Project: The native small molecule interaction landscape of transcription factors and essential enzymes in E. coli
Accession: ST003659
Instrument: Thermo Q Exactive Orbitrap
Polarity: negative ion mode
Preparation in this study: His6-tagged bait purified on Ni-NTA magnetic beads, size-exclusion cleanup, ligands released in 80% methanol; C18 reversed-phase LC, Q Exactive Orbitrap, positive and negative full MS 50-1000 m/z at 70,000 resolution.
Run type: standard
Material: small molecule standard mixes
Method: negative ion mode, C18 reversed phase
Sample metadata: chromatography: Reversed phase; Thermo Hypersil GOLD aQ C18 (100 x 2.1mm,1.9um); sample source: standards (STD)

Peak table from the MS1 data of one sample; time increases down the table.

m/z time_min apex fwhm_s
172.867 0.88 3.4e4 8
457.819 0.88 3.3e4 7
256.236 0.88 2.5e4 11
213.022 0.88 2.0e4 8
504.808 0.90 6.6e4 19
622.746 0.90 4.6e4 19
323.028 0.90 3.7e4 21
162.838 0.90 3.3e4 22
396.848 0.90 3.2e4 15
654.721 0.90 2.9e4 10
658.731 0.90 2.6e4 8
363.906 0.90 2.1e4 10
190.050 0.91 1.1e5 5
337.035 0.91 1.1e5 4
440.843 0.91 7.7e4 30
466.993 0.91 6.8e4 4
207.077 0.91 6.6e4 5
291.030 0.91 4.9e4 5
420.987 0.91 3.7e4 4
320.009 0.91 3.6e4 4
351.865 0.91 3.2e4 6
444.821 0.91 3.0e4 12
160.841 0.91 2.8e4 24
310.887 0.91 2.8e4 9
478.809 0.91 2.3e4 8
452.986 0.91 2.2e4 7
394.960 0.91 1.8e4 7
397.852 0.91 1.7e4 6
165.836 0.93 3.1e4 28
175.018 0.93 2.5e4 9
476.812 0.93 2.3e4 12
478.842 0.93 1.6e4 9
226.934 0.95 6.5e4 32
352.883 0.95 6.2e4 16
334.910 0.95 4.5e4 16
378.863 0.95 4.3e4 16
252.916 0.95 3.9e4 15
538.795 0.95 3.8e4 13
492.790 0.95 3.5e4 13
394.876 0.95 3.1e4 16
496.802 0.95 3.0e4 15
209.986 0.95 2.9e4 19
249.927 0.95 2.8e4 15
396.872 0.95 2.8e4 13
350.887 0.95 2.7e4 15
283.014 0.95 2.3e4 10
426.847 0.95 2.0e4 12
229.998 0.95 1.9e4 10
570.767 0.95 1.8e4 13
348.923 0.95 1.3e4 8
266.890 0.97 6.9e4 19
405.977 0.97 5.6e4 21
412.850 0.97 5.0e4 15
447.025 0.97 3.0e4 12
328.897 0.97 2.3e4 18
265.003 0.97 2.1e4 12
242.103 0.97 1.9e4 10
526.777 0.97 1.7e4 11
370.848 0.97 1.6e4 11
388.865 0.97 1.5e4 12
365.901 0.97 1.4e4 9
414.847 0.97 1.2e4 10
442.825 0.99 6.1e4 14
268.886 0.99 3.9e4 18
258.906 0.99 3.8e4 37
336.905 0.99 3.3e4 16
240.933 0.99 1.7e4 116
338.902 0.99 1.4e4 8
200.971 0.99 1.3e4 47
416.827 0.99 1.3e4 11
257.049 1.00 3.9e4 13
243.033 1.00 3.2e4 29
456.787 1.00 1.4e4 9
234.920 1.00 1.2e4 27
344.012 1.02 5.0e4 7
553.945 1.02 3.1e4 4
557.922 1.02 2.6e4 4
408.010 1.02 2.5e4 5
340.003 1.02 2.4e4 6
292.942 1.02 1.8e4 4
499.951 1.02 1.8e4 4
473.969 1.02 1.5e4 4
298.023 1.02 1.5e4 4
252.055 1.02 1.4e4 4
216.606 1.02 1.3e4 14
441.098 1.02 1.1e4 6
537.968 1.02 1.0e4 4
497.955 1.02 9.8e3 4
334.022 1.02 9.5e3 4
413.958 1.02 9.5e3 4
507.939 1.02 9.2e3 9
399.969 1.02 9.1e3 6
367.998 1.04 7.0e4 7
278.052 1.04 6.1e4 5
280.050 1.04 3.5e4 4
525.950 1.04 2.9e4 5
284.001 1.04 2.9e4 4
380.015 1.04 2.6e4 4
238.039 1.04 2.6e4 6
232.059 1.04 1.9e4 6
328.034 1.04 1.7e4 6
527.946 1.04 1.5e4 4
255.033 1.04 1.3e4 10
529.927 1.04 1.2e4 4
352.020 1.04 1.0e4 4
385.964 1.04 1.0e4 7
259.013 1.04 7.9e3 14
395.092 1.04 7.9e3 4
310.879 1.06 8.7e3 9
296.867 1.06 7.5e3 11
282.020 1.08 1.1e4 20
214.909 1.10 1.7e4 113
262.039 1.10 6.8e3 6
257.034 1.10 5.3e3 30
248.024 1.11 5.4e4 11
377.982 1.11 2.8e4 15
260.041 1.11 1.9e4 17
311.996 1.11 1.2e4 9
165.018 1.11 7.0e3 43
165.055 1.11 6.1e3 7
267.987 1.11 5.3e3 6
174.040 1.11 5.1e3 13
349.987 1.13 1.6e4 11
372.007 1.13 1.5e4 14
265.990 1.13 1.3e4 11
326.002 1.13 1.2e4 10
321.992 1.13 8.9e3 11
260.054 1.13 7.8e3 10
162.967 1.13 6.4e3 48
258.179 1.13 5.7e3 47
180.912 1.13 5.5e3 11
214.987 1.13 4.2e3 12
224.950 1.15 6.1e3 7
477.163 1.17 1.2e4 4
225.099 1.17 1.2e4 24
229.119 1.17 9.8e3 12
561.115 1.17 8.9e3 4
170.832 1.17 6.8e3 24
497.999 1.19 9.9e4 7
368.041 1.19 9.7e4 7
235.998 1.19 6.2e4 8
340.046 1.19 3.4e4 7
241.083 1.19 2.9e4 8
163.839 1.19 2.8e4 27
208.003 1.19 2.7e4 8
352.064 1.19 2.6e4 8
404.018 1.19 2.6e4 6
470.004 1.19 2.5e4 6
306.937 1.19 2.4e4 34
152.045 1.19 2.0e4 6
436.028 1.19 1.7e4 7
482.021 1.19 1.5e4 6
330.061 1.19 1.3e4 29
352.076 1.19 1.3e4 7
225.970 1.19 1.3e4 7
330.094 1.19 1.2e4 6
207.066 1.19 1.2e4 19
358.012 1.19 1.2e4 7
627.956 1.19 1.2e4 7
487.969 1.19 1.2e4 6
472.000 1.19 1.2e4 4
167.833 1.19 1.1e4 20
354.061 1.19 1.1e4 6
333.967 1.19 1.1e4 9
200.413 1.19 9.8e3 6
601.958 1.19 9.5e3 6
406.015 1.19 9.4e3 7
510.152 1.19 9.4e3 7
607.131 1.19 9.2e3 4
398.069 1.19 8.6e3 7
653.137 1.19 8.2e3 4
418.024 1.19 7.0e3 6
555.952 1.19 6.9e3 4
208.934 1.19 5.9e3 14
162.892 1.19 5.2e3 23
171.065 1.19 5.1e3 51
285.086 1.21 1.2e4 6
232.937 1.21 1.1e4 34
565.047 1.21 1.1e4 20
234.019 1.21 1.0e4 7
232.924 1.21 9.6e3 51
406.903 1.21 9.0e3 26
375.977 1.21 6.4e3 6
260.932 1.23 1.6e4 30
330.921 1.23 1.5e4 21
472.204 1.23 1.1e4 7
556.157 1.23 8.2e3 4
238.912 1.23 5.7e3 34
254.939 1.23 5.5e3 17
302.898 1.23 4.3e3 17
211.061 1.23 3.7e3 10
401.019 1.24 4.2e4 7
373.024 1.24 3.1e4 7
255.083 1.24 2.6e4 8
301.089 1.24 1.5e4 7
385.041 1.24 1.3e4 6
280.939 1.24 8.2e3 29
354.909 1.24 7.8e3 47
357.047 1.24 7.4e3 4
188.105 1.24 7.4e3 7
305.066 1.24 6.9e3 7
159.938 1.24 6.0e3 40
212.900 1.24 4.9e3 21
359.044 1.24 4.3e3 4
243.066 1.26 9.0e4 6
345.029 1.26 2.4e4 7
321.044 1.26 2.2e4 7
261.032 1.26 2.1e4 9
367.049 1.26 1.4e4 7
255.096 1.26 7.7e3 7
263.029 1.26 7.4e3 9
257.082 1.26 6.6e3 4
494.806 1.26 3.5e3 10
178.977 1.28 4.0e4 58
328.925 1.28 8.7e3 38
213.008 1.28 4.4e3 14
310.915 1.28 4.3e3 16
458.819 1.28 3.9e3 11
228.960 1.30 2.9e4 39
278.942 1.30 2.1e4 37
164.034 1.30 1.0e4 12
250.947 1.30 9.6e3 38
200.965 1.30 8.5e3 36
356.920 1.30 8.4e3 28
522.041 1.30 4.7e3 9
438.864 1.30 4.7e3 13
250.072 1.32 6.5e3 17
234.932 1.32 5.3e3 32
386.881 1.32 4.9e3 31
316.890 1.34 1.2e4 24
284.918 1.34 1.1e4 40
246.920 1.34 4.4e3 16
279.919 1.34 4.2e3 11
448.798 1.34 4.1e3 10
182.954 1.35 1.3e4 47
404.802 1.35 3.8e3 18
214.926 1.37 1.6e4 38
214.980 1.37 4.5e3 16
248.878 1.39 6.5e3 43
288.895 1.39 6.4e3 28
374.922 1.39 5.4e3 16
367.093 1.39 5.2e3 6
318.885 1.39 5.1e3 19
154.959 1.39 4.9e3 29
183.935 1.39 4.8e3 32
402.865 1.39 4.3e3 6
440.811 1.39 3.3e3 6
313.111 1.39 3.3e3 13
150.982 1.41 9.7e3 44
210.949 1.41 7.5e3 48
216.906 1.41 7.4e3 59
292.893 1.41 5.8e3 31
392.842 1.41 5.4e3 7
316.874 1.41 5.2e3 8
173.045 1.41 5.1e3 17
578.776 1.41 5.0e3 11
302.935 1.41 4.5e3 24
204.880 1.41 3.4e3 10
266.907 1.43 7.2e3 37
206.082 1.43 6.5e3 20
566.758 1.43 4.1e3 9
542.771 1.43 4.0e3 7
418.853 1.43 4.0e3 11
226.942 1.43 3.9e3 12
526.830 1.43 3.8e3 13
252.946 1.45 1.7e4 38
180.955 1.45 5.4e3 46
231.087 1.45 5.2e3 42
456.841 1.45 4.6e3 12
348.861 1.45 4.4e3 13
478.828 1.45 3.7e3 9
266.089 1.47 1.1e4 13
326.914 1.47 6.9e3 31
248.056 1.47 6.4e3 30
290.878 1.47 5.5e3 17
157.050 1.47 5.1e3 31
257.078 1.47 5.1e3 17
514.777 1.47 4.6e3 22
208.015 1.47 4.4e3 23
256.922 1.48 1.1e4 51
245.103 1.48 8.8e3 37
230.911 1.48 8.0e3 70
292.958 1.48 7.0e3 53
172.976 1.48 5.1e3 32
228.871 1.48 4.3e3 26
476.796 1.48 3.9e3 7
314.901 1.48 3.8e3 18
450.814 1.52 6.2e3 17
190.014 1.52 3.5e3 16
430.786 1.54 5.4e3 11
342.896 1.54 4.4e3 23
243.069 1.58 5.3e3 9
580.771 1.58 3.6e3 21
326.885 1.60 5.5e3 28
160.935 1.61 2.1e4 51
162.019 1.61 7.2e3 8
156.943 1.61 6.3e3 43
202.868 1.61 6.0e3 23
496.785 1.61 5.7e3 11
454.844 1.61 5.3e3 11
290.878 1.61 4.8e3 10
190.036 1.63 2.8e4 33
240.903 1.63 1.2e4 32
360.837 1.63 8.3e3 30
170.900 1.63 4.9e3 29
418.825 1.63 4.6e3 9
296.884 1.63 4.2e3 10
297.243 1.63 4.1e3 12
242.872 1.65 1.4e4 77
194.989 1.65 4.9e3 22
572.783 1.65 4.3e3 22
150.947 1.65 4.1e3 17
440.812 1.65 3.9e3 8
238.907 1.67 1.4e4 84
216.997 1.67 4.7e3 22
318.894 1.67 3.8e3 7
204.066 1.69 2.4e4 11
182.905 1.69 2.0e4 92
222.077 1.69 1.1e4 12
168.903 1.69 9.9e3 68
424.138 1.69 9.6e3 8
244.869 1.69 7.3e3 30
270.926 1.69 4.2e3 12
252.909 1.69 3.3e3 9
246.881 1.71 1.2e4 59
188.911 1.71 1.0e4 63
318.837 1.71 7.1e3 46
510.835 1.71 5.0e3 8
242.892 1.71 4.9e3 13
224.051 1.71 3.3e3 10
272.864 1.72 6.4e3 43
390.813 1.72 6.0e3 12
379.130 1.72 5.4e3 4
166.927 1.72 4.7e3 19
231.077 1.76 1.7e4 6
184.901 1.76 8.2e3 53
200.871 1.76 7.0e3 46
200.929 1.76 6.6e3 38
342.105 1.78 2.4e4 13
258.869 1.78 8.1e3 33
294.016 1.78 8.1e3 11
256.873 1.78 7.1e3 36
342.854 1.78 6.6e3 30
224.926 1.78 6.2e3 17
428.790 1.78 5.8e3 7
173.045 1.78 4.8e3 8
342.880 1.78 4.7e3 20
164.057 1.80 3.7e4 16
186.914 1.80 2.7e4 98
269.049 1.80 1.4e4 75
383.125 1.80 7.2e3 17
380.052 1.80 6.3e3 16
332.077 1.80 5.9e3 12
311.975 1.80 4.6e3 11
358.841 1.82 1.2e4 82
316.840 1.82 1.1e4 28
372.830 1.82 8.0e3 29
346.832 1.84 6.9e3 24
198.931 1.84 4.8e3 46
285.040 1.84 4.6e3 9
316.874 1.85 6.0e3 31
358.857 1.85 4.8e3 10
242.976 1.87 8.3e3 57
454.810 1.87 6.7e3 29
352.848 1.87 5.7e3 11
229.039 1.87 5.3e3 20
150.947 1.87 5.1e3 9
530.755 1.89 8.0e3 33
492.775 1.89 7.4e3 34
402.865 1.89 6.5e3 13
179.070 1.91 1.1e4 43
400.112 1.91 5.5e3 9
236.945 1.91 5.4e3 22
392.809 1.93 8.2e3 30
502.760 1.93 6.5e3 19
194.904 1.93 6.0e3 20
482.805 1.95 6.9e3 22
160.069 1.95 6.7e3 40
500.780 1.95 5.0e3 9
303.051 1.97 8.7e3 67
293.001 1.97 7.6e3 34
270.926 1.97 6.0e3 10
196.926 1.97 6.0e3 6
224.915 1.97 5.9e3 17
150.055 1.98 5.1e4 33
224.024 1.98 1.4e4 29
222.918 1.98 7.4e3 42
400.840 1.98 6.7e3 14
209.027 1.98 6.6e3 60
443.826 1.98 6.6e3 14
430.821 1.98 6.4e3 16
510.768 1.98 6.0e3 6
159.065 2.00 8.2e4 64
166.050 2.00 4.6e4 31
243.019 2.00 2.8e4 89
342.854 2.00 7.7e3 11
180.950 2.00 6.1e3 27
201.076 2.00 6.0e3 19
298.024 2.02 2.9e4 30
236.991 2.02 1.4e4 10
